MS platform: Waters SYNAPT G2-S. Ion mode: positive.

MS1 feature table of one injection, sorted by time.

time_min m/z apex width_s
3.08 151.076 4.3e3 17
3.08 265.105 3.9e3 45
3.08 323.157 3.5e3 21
3.08 469.168 2.3e3 17
3.14 191.071 9.1e3 28
3.14 209.116 3.9e3 32
3.14 393.116 2.9e3 21
3.14 407.131 2.5e3 45
3.21 284.186 7.4e4 13
3.21 463.157 1.7e4 17
3.21 387.163 1.5e4 13
3.21 291.131 8.9e3 12
3.21 311.148 5.1e3 17
3.21 427.158 5.0e3 17
3.21 449.178 4.9e3 17
3.21 260.089 4.8e3 17
3.21 229.122 4.5e3 24
3.21 247.133 4.1e3 17
3.21 269.150 3.4e3 20
3.21 107.050 3.4e3 17
3.21 293.139 2.8e3 20
3.27 483.147 9.0e3 20
3.27 130.066 4.0e3 20
3.27 309.131 4.0e3 17
3.27 471.220 2.9e3 17
3.35 346.223 4.7e4 15
3.35 385.147 9.6e3 35
3.41 411.199 9.2e3 12
3.41 135.045 3.8e3 16
3.41 381.118 2.9e3 16
3.41 269.136 2.7e3 28
3.47 221.079 2.6e4 15
3.47 181.087 1.2e4 25
3.47 462.234 1.1e4 20
3.47 237.044 7.1e3 20
3.47 332.244 6.7e3 20
3.47 135.081 6.6e3 15
3.47 337.090 5.1e3 28
3.47 209.080 4.0e3 15
3.47 316.213 3.2e3 20
3.55 302.197 1.4e4 20
3.55 391.100 8.8e3 16
3.55 130.051 3.9e3 16
3.55 425.142 3.7e3 25
3.55 225.111 3.5e3 16
3.55 423.162 2.9e3 20
3.55 129.067 2.3e3 15
3.61 115.055 2.0e4 16
3.61 349.089 1.5e4 13
3.61 358.223 7.9e3 40
3.61 359.132 6.9e3 16
3.61 471.220 4.2e3 20
3.69 483.147 3.6e4 16
3.69 130.066 1.6e4 13
3.69 267.122 1.1e4 16
3.69 307.115 5.9e3 25
3.69 249.112 3.5e3 21
3.69 231.101 2.8e3 20
3.74 383.132 5.7e4 16
3.74 269.090 1.8e4 16
3.74 481.131 6.1e3 25
3.74 207.101 5.8e3 16
3.74 342.228 5.2e3 28
3.74 305.101 2.3e3 20
3.82 131.050 1.4e5 12
3.82 103.055 8.1e4 12
3.82 449.141 1.4e4 23
3.82 118.066 8.2e3 15
3.82 113.987 3.1e3 12
3.82 263.090 2.7e3 15
3.82 497.126 2.6e3 20
3.82 269.135 2.3e3 15
3.88 241.068 1.9e4 15
3.88 425.177 8.8e3 16
3.88 425.143 3.8e3 16
3.88 273.076 3.4e3 15
3.94 185.116 4.8e3 20
4.02 311.147 5.4e3 16
4.02 399.162 2.6e3 16
4.07 274.202 3.3e4 32
4.07 265.105 6.4e3 28
4.15 328.212 2.4e4 16
4.15 233.077 1.2e4 20
4.15 161.061 5.5e3 12
4.15 431.132 4.8e3 23
4.15 281.100 3.7e3 16
4.15 397.147 3.4e3 28
4.15 197.081 3.0e3 28
4.21 519.220 5.7e3 20
4.21 409.147 4.5e3 17
4.21 227.127 2.2e3 32
4.29 369.152 1.6e6 12
4.29 311.149 9.5e4 12
4.29 135.118 2.6e4 12
4.29 193.121 2.1e4 15
4.29 107.086 1.8e4 15
4.29 391.134 1.5e4 12
4.29 193.063 1.4e4 12
4.29 184.057 1.2e4 12
4.29 247.133 1.2e4 23
4.29 275.128 9.6e3 15
4.29 505.241 7.1e3 20
4.29 285.185 5.6e3 20
4.29 303.196 5.1e3 25
4.29 231.139 4.5e3 15
4.29 105.070 3.9e3 15
4.29 118.066 3.1e3 15
4.29 172.977 3.1e3 15
4.29 199.022 3.0e3 15
4.29 141.019 2.5e3 28
4.29 409.183 2.5e3 15
4.29 199.075 2.4e3 23
4.29 159.118 2.4e3 15
4.29 163.112 2.4e3 20
4.35 293.148 5.1e5 12
4.35 271.166 1.9e5 12
4.35 429.173 4.6e4 17
4.35 130.051 3.7e4 12
4.35 254.139 2.4e4 12
4.35 129.067 1.9e4 12
4.35 147.077 1.8e4 12
4.35 125.097 1.7e4 12
4.35 315.129 1.6e4 17
4.35 295.153 7.5e3 12
4.35 253.155 5.8e3 12
4.35 309.122 5.0e3 12
4.41 286.202 9.6e3 20
4.41 221.078 5.4e3 20
4.41 449.142 2.2e3 17
4.49 328.212 6.3e3 16
4.55 369.152 4.5e5 13
4.55 193.063 2.2e4 13
4.55 391.134 2.0e4 16
4.55 311.150 1.9e4 16
4.55 385.120 1.3e4 28
4.55 293.138 1.0e4 12
4.55 193.121 9.1e3 21
4.55 184.058 8.7e3 16
4.55 400.082 8.0e3 25
4.55 135.117 7.7e3 16
4.55 265.143 6.0e3 16
4.55 247.133 4.6e3 25
4.55 275.127 3.3e3 16
4.62 379.101 2.6e3 36
4.68 330.228 7.7e4 25
4.68 285.185 1.3e4 16
4.68 291.120 2.3e3 20
4.82 369.153 3.2e4 16
4.82 391.134 2.6e3 25
4.82 121.065 2.2e3 20
4.82 167.071 2.2e3 12
5.01 286.202 8.2e5 13
5.01 267.121 7.7e4 16
5.01 303.087 1.8e4 13
5.01 501.100 6.5e3 13
5.01 283.086 6.3e3 20
5.01 249.110 6.2e3 16
5.01 449.178 6.1e3 13
5.01 308.184 5.8e3 13
5.01 209.118 5.4e3 21
5.01 289.103 4.8e3 16
5.01 298.051 4.2e3 23
5.01 180.103 2.5e3 13
5.01 191.108 2.2e3 16
5.09 297.168 3.2e3 41
5.23 268.911 4.5e3 84
5.23 195.913 4.5e3 92
5.28 497.141 1.4e4 15
5.28 281.118 6.6e3 15
5.28 190.934 4.6e3 87
5.28 299.128 3.9e3 20
5.28 321.110 3.2e3 12
5.28 528.071 3.2e3 15
5.34 463.158 5.8e4 12
5.34 151.076 1.4e4 15
5.34 247.133 5.2e3 28
5.34 113.964 3.2e3 192
5.34 265.143 2.7e3 12
5.42 223.095 5.3e3 16
5.42 245.079 4.1e3 20
5.48 170.061 6.0e4 13
5.48 115.055 3.1e3 16
5.56 286.202 9.0e4 16
5.56 227.128 4.1e3 23
5.56 137.988 3.5e3 202
5.56 407.168 3.0e3 16
5.61 328.212 7.6e3 16
5.75 125.097 6.3e3 17
5.75 271.206 3.6e3 20
5.81 454.207 2.3e4 17
5.81 267.122 1.5e4 23
5.81 369.152 9.0e3 20
5.81 476.190 8.5e3 25
5.81 130.066 6.5e3 32
5.89 519.220 4.5e5 20
5.89 285.185 9.0e4 25
5.89 331.228 3.0e4 17
5.89 330.228 3.0e4 13
5.89 298.201 1.3e4 12
5.89 159.118 8.9e3 17
